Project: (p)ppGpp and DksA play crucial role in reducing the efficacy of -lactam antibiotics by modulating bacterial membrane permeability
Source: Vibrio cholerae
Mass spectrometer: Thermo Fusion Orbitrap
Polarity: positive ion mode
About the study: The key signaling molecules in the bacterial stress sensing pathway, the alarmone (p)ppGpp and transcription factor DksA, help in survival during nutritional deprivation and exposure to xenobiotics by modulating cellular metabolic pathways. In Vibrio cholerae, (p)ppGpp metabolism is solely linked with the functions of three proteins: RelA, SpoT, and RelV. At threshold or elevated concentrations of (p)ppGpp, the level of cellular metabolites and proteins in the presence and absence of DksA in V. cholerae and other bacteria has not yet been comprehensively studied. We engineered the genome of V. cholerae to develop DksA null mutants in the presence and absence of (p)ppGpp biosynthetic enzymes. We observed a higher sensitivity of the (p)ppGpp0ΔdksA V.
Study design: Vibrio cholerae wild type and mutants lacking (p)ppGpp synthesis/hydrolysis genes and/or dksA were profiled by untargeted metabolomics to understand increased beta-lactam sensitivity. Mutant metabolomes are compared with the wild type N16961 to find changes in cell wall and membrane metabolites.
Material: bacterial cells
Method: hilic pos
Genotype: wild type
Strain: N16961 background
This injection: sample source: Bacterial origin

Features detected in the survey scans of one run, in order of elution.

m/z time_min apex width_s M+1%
913.3398 3.85 5.9e3 34 -
227.9684 3.88 2.9e4 18 -
183.0625 3.88 1.6e4 18 -
269.0994 3.88 1.4e4 66 -
155.0676 3.88 1.1e4 18 -
374.2287 3.88 1.1e4 20 -
124.0870 3.88 1.1e4 183 -
479.6270 3.88 7.9e3 73 -
182.0785 3.88 6.3e3 11 -
144.9822 3.88 5.9e3 14 -
184.0427 3.88 5.8e3 12 -
782.8079 3.88 5.7e3 32 -
160.1332 3.91 1.9e4 21 -
168.0516 3.91 1.4e4 16 -
309.2273 3.91 1.2e4 204 -
571.5308 3.91 1.1e4 123 -
564.3380 3.91 9.5e3 142 -
211.9945 3.91 7.5e3 14 -
446.2611 3.91 7.5e3 7 -
262.1802 3.91 6.9e3 50 -
437.6423 3.94 2.2e4 106 -
775.8552 3.94 1.2e4 43 -
308.8498 3.94 6.2e3 18 -
752.9289 3.94 5.9e3 25 -
329.1725 3.94 5.4e3 27 -
186.8283 3.97 5.4e4 130 -
840.6405 3.97 1.6e4 83 -
144.0768 3.97 1.5e4 18 -
880.5020 3.97 1.3e4 82 -
885.4574 3.97 1.2e4 80 -
306.0599 3.97 1.0e4 18 -
480.2804 3.97 9.4e3 149 -
331.7618 3.97 6.8e3 37 -
556.4913 3.97 6.4e3 36 -
338.3418 3.97 5.8e3 14 -
116.8910 4.00 3.6e4 130 -
213.8472 4.00 3.4e4 167 -
232.9823 4.00 1.2e4 14 -
822.6693 4.00 1.2e4 89 -
863.5673 4.00 1.0e4 83 -
892.4096 4.00 8.0e3 16 -
420.8007 4.00 7.8e3 12 -
218.1540 4.00 7.2e3 64 -
869.4835 4.00 6.8e3 48 -
573.5282 4.00 6.7e3 16 -
511.1941 4.00 6.5e3 18 -
388.7315 4.00 5.8e3 20 -
248.9563 4.03 3.0e4 16 -
286.9122 4.03 1.7e4 16 -
320.2877 4.03 9.1e3 71 -
948.2452 4.03 8.3e3 27 -
436.7750 4.03 7.6e3 12 -
600.4729 4.03 7.4e3 18 -
925.3194 4.03 6.4e3 25 -
286.2377 4.03 6.2e3 18 -
287.7798 4.06 3.6e4 103 -
819.7110 4.06 1.7e4 57 -
439.6397 4.06 1.6e4 94 -
845.5959 4.06 1.4e4 83 -
194.1387 4.06 1.4e4 9 -
883.4601 4.06 9.4e3 74 -
884.4965 4.06 9.4e3 82 -
270.9383 4.06 9.1e3 11 -
800.7789 4.06 7.9e3 80 -
922.3610 4.06 7.8e3 37 -
754.9258 4.06 6.6e3 50 -
434.7774 4.06 5.8e3 14 -
361.7124 4.09 2.4e4 103 -
796.7846 4.09 1.4e4 115 -
360.8447 4.09 1.1e4 16 -
824.6662 4.09 1.0e4 92 -
821.7082 4.09 1.0e4 92 -
291.7748 4.09 1.0e4 96 -
322.8888 4.09 8.4e3 14 -
282.2792 4.09 7.8e3 66 -
82.0527 4.12 2.9e4 240 -
446.2386 4.12 1.9e4 162 -
81.0449 4.12 1.3e4 195 -
857.5757 4.12 1.2e4 59 -
882.4992 4.12 1.2e4 82 -
121.0397 4.12 1.2e4 11 -
887.4546 4.12 1.1e4 80 -
413.2171 4.12 9.7e3 153 -
509.5777 4.12 7.2e3 46 -
110.0601 4.12 6.9e3 32 -
323.2987 4.12 5.5e3 20 -
347.7357 4.15 2.1e4 108 -
866.5253 4.15 1.4e4 78 -
908.3840 4.15 1.1e4 57 -
349.7331 4.15 1.1e4 124 -
569.5336 4.15 1.0e4 119 -
927.3159 4.15 9.0e3 76 -
190.8234 4.15 9.0e3 96 -
564.4805 4.15 8.5e3 98 -
329.7646 4.15 7.6e3 16 -
848.5541 4.15 7.4e3 51 -
394.3470 4.15 7.2e3 35 -
834.6490 4.15 6.6e3 43 -
719.5417 4.15 6.1e3 14 -
240.8663 4.15 6.0e3 55 -
756.9227 4.15 6.0e3 30 -
779.8496 4.15 6.0e3 36 -
390.7289 4.15 5.9e3 16 -
943.2904 4.15 5.5e3 21 -
112.0507 4.18 5.4e4 23 -
199.1051 4.18 4.3e4 20 -
861.5699 4.18 1.6e4 55 -
843.5987 4.18 1.5e4 78 -
864.5282 4.18 1.4e4 66 -
252.1806 4.18 1.1e4 301 -
803.7371 4.18 1.0e4 76 -
801.7399 4.18 1.0e4 41 -
878.5049 4.18 9.7e3 78 -
929.3135 4.18 9.2e3 60 -
847.5933 4.18 9.0e3 67 -
889.4520 4.18 8.7e3 51 -
306.2639 4.18 8.3e3 50 -
445.1202 4.18 7.6e3 52 -
481.6243 4.18 7.3e3 21 -
113.0710 4.18 7.1e3 11 -
826.6637 4.18 7.0e3 55 -
950.2433 4.18 6.9e3 39 -
846.5570 4.18 6.8e3 21 -
405.6944 4.18 6.6e3 62 -
342.6831 4.18 6.6e3 50 -
865.5644 4.18 6.6e3 21 -
645.4635 4.18 6.6e3 50 -
246.7840 4.21 4.9e4 130 -
116.0166 4.21 1.5e4 347 -
365.7072 4.21 1.4e4 156 -
511.5749 4.21 1.3e4 101 -
794.7874 4.21 1.1e4 90 -
862.5308 4.21 1.1e4 96 -
903.4285 4.21 1.1e4 78 -
284.8053 4.21 9.1e3 101 -
911.3421 4.21 7.2e3 36 -
104.0707 4.21 6.8e3 64 -
389.0951 4.21 6.1e3 64 -
244.0928 4.24 5.4e4 20 10
264.7554 4.24 4.7e4 128 -
132.1020 4.24 4.5e4 11 -
121.0860 4.24 4.4e4 108 -
172.0944 4.24 3.6e4 9 -
148.0969 4.24 2.0e4 11 -
106.0864 4.24 1.8e4 9 -
901.4314 4.24 1.0e4 78 -
450.6106 4.24 9.7e3 105 -
904.3898 4.24 7.6e3 36 -
157.0123 4.24 6.8e3 11 -
382.6699 4.24 6.5e3 44 -
692.5133 4.24 6.5e3 30 -
664.4575 4.24 6.4e3 87 -
188.0684 4.27 4.7e4 9 -
282.0488 4.27 2.4e4 18 -
906.3868 4.27 9.9e3 80 -
773.8581 4.27 9.8e3 92 -
139.0732 4.27 9.2e3 28 -
799.7428 4.27 8.5e3 73 -
359.1562 4.27 7.9e3 14 -
205.0860 4.27 7.5e3 77 -
871.4806 4.27 6.7e3 50 -
467.1680 4.27 5.8e3 39 -
136.0216 4.30 3.4e4 319 -
815.7166 4.30 1.3e4 119 -
836.6461 4.30 1.3e4 89 -
366.9264 4.30 1.3e4 11 -
777.8521 4.30 1.0e4 115 -
556.2753 4.30 9.1e3 66 -
223.9722 4.30 8.8e3 9 -
293.1748 4.30 8.1e3 117 -
910.3811 4.30 7.9e3 55 -
931.3109 4.30 6.0e3 28 -
441.6373 4.30 5.8e3 44 -
292.9937 4.33 2.4e4 12 -
170.0964 4.33 1.2e4 213 -
905.4259 4.33 8.4e3 50 -
146.0812 4.33 7.8e3 69 -
286.8027 4.33 7.4e3 55 -
587.5049 4.33 7.2e3 73 -
350.9524 4.33 7.1e3 7 -
189.8900 4.33 6.5e3 32 -
573.5281 4.33 6.5e3 12 -
368.9236 4.33 5.7e3 9 -
308.2432 4.36 3.5e4 344 23
225.1962 4.36 1.4e4 284 -
419.6710 4.36 1.1e4 76 -
820.6720 4.36 9.5e3 87 -
368.2415 4.36 9.3e3 154 -
499.5956 4.36 7.4e3 67 -
850.5512 4.36 6.8e3 20 -
759.2221 4.36 6.2e3 12 -
81.0700 4.36 5.5e3 16 -
202.1438 4.39 3.4e4 20 -
215.8446 4.39 1.4e4 172 -
376.6780 4.39 1.1e4 126 -
868.5224 4.39 9.9e3 78 -
611.1849 4.39 8.6e3 68 -
493.6037 4.39 8.3e3 92 -
263.1390 4.39 8.3e3 11 -
515.5697 4.39 7.8e3 80 -
113.0598 4.39 6.7e3 101 -
223.0827 4.39 6.5e3 18 -
95.0605 4.39 6.1e3 67 -
72.0445 4.39 5.8e3 20 -
324.7114 4.41 1.3e4 126 -
513.5722 4.41 1.2e4 115 -
490.5480 4.41 9.7e3 124 -
235.1904 4.41 8.8e3 206 -
226.1802 4.41 7.5e3 85 -
124.0825 4.41 6.7e3 36 -
585.5076 4.41 6.5e3 67 -
298.7259 4.41 6.4e3 32 -
890.4128 4.41 6.3e3 30 -
188.8252 4.44 3.5e4 128 -
402.2123 4.44 1.9e4 16 -
359.9836 4.44 8.8e3 167 -
273.1100 4.44 6.1e3 11 -
270.8287 4.44 5.8e3 30 -
229.1547 4.47 5.9e4 25 17
340.6855 4.47 2.5e4 130 -
219.1340 4.47 1.3e4 25 -
188.1282 4.47 7.1e3 30 -
79.0292 4.50 7.4e3 62 -
248.1857 4.50 6.5e3 60 -
264.2534 4.50 6.2e3 48 -
139.1230 4.50 5.5e3 34 -
247.0938 4.53 5.8e4 126 -
298.0969 4.53 8.8e3 89 -
256.0695 4.53 8.0e3 7 -
299.0541 4.53 7.3e3 84 -
113.0459 4.53 7.0e3 25 -
701.4098 4.53 6.6e3 30 -
572.6138 4.53 6.6e3 9 -
217.1071 4.53 5.7e3 37 -
180.1019 4.56 4.1e4 18 -
306.8341 4.56 3.7e4 12 -
268.8782 4.56 3.5e4 12 -
216.9276 4.56 2.4e4 14 -
366.7903 4.56 1.6e4 11 -
270.8755 4.56 1.5e4 14 -
292.8576 4.56 1.2e4 11 -
590.5851 4.56 9.8e3 11 -
180.1383 4.56 9.5e3 7 -
360.2131 4.56 7.9e3 11 -
234.8997 4.56 7.9e3 11 -
368.7877 4.56 6.8e3 11 -
274.8862 4.56 6.7e3 7 -
320.0090 4.56 5.6e3 11 -
194.9457 4.59 5.2e4 12 -
232.9015 4.59 4.4e4 12 -
247.2169 4.59 3.8e4 12 -
290.8602 4.59 2.8e4 14 -
308.8316 4.59 2.3e4 12 -
380.7667 4.59 2.2e4 12 -
364.7928 4.59 1.9e4 14 -
241.9981 4.59 1.9e4 23 -
382.7640 4.59 1.7e4 12 -
252.9043 4.59 1.4e4 11 -
178.9717 4.59 1.3e4 11 -
456.6966 4.59 1.2e4 12 -
123.0918 4.59 1.2e4 117 -
118.0652 4.59 1.1e4 52 -
721.5068 4.59 1.1e4 82 43
440.7227 4.59 9.9e3 14 -
485.8455 4.59 7.5e3 14 -
149.0597 4.59 6.9e3 14 -
289.2375 4.59 6.5e3 48 -
438.7255 4.59 6.2e3 9 -
332.3312 4.62 8.1e4 7 24
244.0792 4.62 2.5e4 18 -
103.0544 4.62 1.6e4 23 -
335.9831 4.62 1.5e4 21 -
467.8740 4.62 1.1e4 18 -
557.7810 4.62 1.1e4 14 -
391.9444 4.62 1.0e4 16 -
315.9307 4.62 1.0e4 27 -
454.6994 4.62 9.9e3 11 -
588.5880 4.62 9.4e3 11 -
469.8718 4.62 7.6e3 7 -
384.7619 4.62 7.4e3 11 -
226.0240 4.62 7.3e3 16 -
458.6944 4.62 6.7e3 14 -
204.0867 4.65 4.0e4 20 -
333.9857 4.65 3.1e4 21 -
407.9183 4.65 2.2e4 18 -
318.0118 4.65 2.1e4 14 -
483.8482 4.65 1.6e4 18 -
481.8509 4.65 1.4e4 20 -
465.8770 4.65 1.1e4 14 -
138.0550 4.65 1.1e4 21 -
541.8069 4.65 8.8e3 11 -
525.2808 4.65 8.2e3 25 -
409.2716 4.65 7.8e3 80 -
468.5819 4.68 4.4e4 126 -
222.0972 4.68 2.5e4 18 -
409.9156 4.68 1.8e4 21 -
692.3768 4.68 1.2e4 41 -
98.0602 4.68 1.0e4 270 -
186.0761 4.68 1.0e4 27 -
708.3510 4.68 1.0e4 20 -
283.2245 4.68 9.5e3 172 -
218.0924 4.68 9.1e3 18 -
144.9822 4.68 7.1e3 43 -
175.0866 4.68 6.3e3 14 -
553.3690 4.68 6.1e3 23 -
133.0990 4.68 5.9e3 11 -
297.0582 4.71 3.4e4 224 -
472.5765 4.71 2.6e4 126 -
531.4984 4.71 1.2e4 34 -
694.3742 4.71 1.2e4 34 -
636.4158 4.71 1.1e4 68 -
281.0090 4.71 7.1e3 14 -
974.1308 4.71 6.2e3 11 -
133.0860 4.71 6.0e3 41 -
188.0706 4.74 6.9e4 20 13
208.0137 4.74 2.9e4 21 -
560.4857 4.74 2.2e4 100 -
474.5739 4.74 1.2e4 103 -
632.4211 4.74 9.7e3 103 -
638.4129 4.74 8.9e3 57 -
690.3797 4.74 8.5e3 48 -
144.0655 4.74 7.4e3 11 -
158.0816 4.74 6.3e3 12 -
555.5568 4.74 6.0e3 20 -
159.0917 4.77 4.9e4 20 -
157.0761 4.77 2.2e4 23 -
243.0603 4.77 2.0e4 14 -
696.3714 4.77 1.1e4 64 -
328.2092 4.77 1.1e4 7 -
548.5064 4.77 1.0e4 98 -
192.0397 4.77 9.8e3 37 -
354.9415 4.77 8.4e3 16 -
710.3480 4.77 8.0e3 59 -
219.0764 4.77 7.3e3 21 -
282.2792 4.77 7.2e3 53 -
99.0554 4.77 6.6e3 32 -
522.5973 4.77 6.5e3 23 -
111.0666 4.77 6.0e3 48 -
342.6831 4.77 5.5e3 14 -
162.0761 4.80 2.0e4 9 -
139.1482 4.80 7.2e3 66 -
277.0619 4.83 4.5e4 14 -
315.0178 4.83 2.0e4 14 -
137.1074 4.83 8.0e3 110 -
362.9739 4.83 7.7e3 21 -
116.0529 4.86 1.6e4 126 -
109.0761 4.86 1.6e4 356 -
323.0521 4.86 1.5e4 14 -
182.1176 4.86 9.9e3 25 -
179.0638 4.86 8.9e3 80 -
388.9504 4.86 8.7e3 11 -
189.0524 4.86 7.1e3 89 -
362.0089 4.86 6.4e3 11 -
455.9433 4.86 6.1e3 7 -
137.0589 4.86 5.9e3 16 -
395.9875 4.89 4.5e4 16 -
543.8526 4.89 1.9e4 14 -
202.1438 4.89 1.3e4 16 -
354.2851 4.89 1.3e4 156 -
547.8472 4.89 1.1e4 13 -
417.9694 4.89 1.1e4 11 -
532.0002 4.89 1.0e4 21 -
460.9623 4.89 9.9e3 11 -
601.8112 4.89 9.9e3 11 -
695.7123 4.89 9.6e3 7 -
176.0931 4.89 7.4e3 91 -
283.0913 4.89 7.0e3 9 -
427.3783 4.89 6.9e3 27 -
531.8734 4.89 6.7e3 9 -
689.4946 4.89 6.6e3 30 -
306.0809 4.92 6.3e4 16 13
433.9434 4.92 3.7e4 16 -
360.0108 4.92 3.6e4 16 -
545.8499 4.92 2.0e4 16 -
435.9409 4.92 1.8e4 13 -
285.0961 4.92 1.8e4 14 -
619.7825 4.92 1.7e4 13 -
529.8759 4.92 1.5e4 13 -
527.8786 4.92 1.4e4 14 -
342.1521 4.92 1.4e4 13 -
471.9173 4.92 1.1e4 11 -
382.0109 4.92 1.1e4 13 -
469.9200 4.92 1.1e4 13 -
605.1466 4.92 1.0e4 9 -
603.8086 4.92 1.0e4 13 -
677.7411 4.92 1.0e4 13 -
99.0806 4.92 9.4e3 171 -
300.0939 4.92 8.9e3 11 -
248.0972 4.92 8.5e3 123 -
282.0834 4.92 8.4e3 13 -
679.7382 4.92 8.3e3 9 -
507.8761 4.92 6.6e3 11 -
244.1115 4.95 4.2e4 14 -
397.9849 4.95 2.2e4 13 -
380.0135 4.95 1.9e4 14 -
344.0369 4.95 1.4e4 11 -
233.1497 4.95 1.1e4 11 -
621.7801 4.95 1.1e4 11 -
101.1074 4.95 1.0e4 59 -
189.1234 4.95 9.4e3 11 -
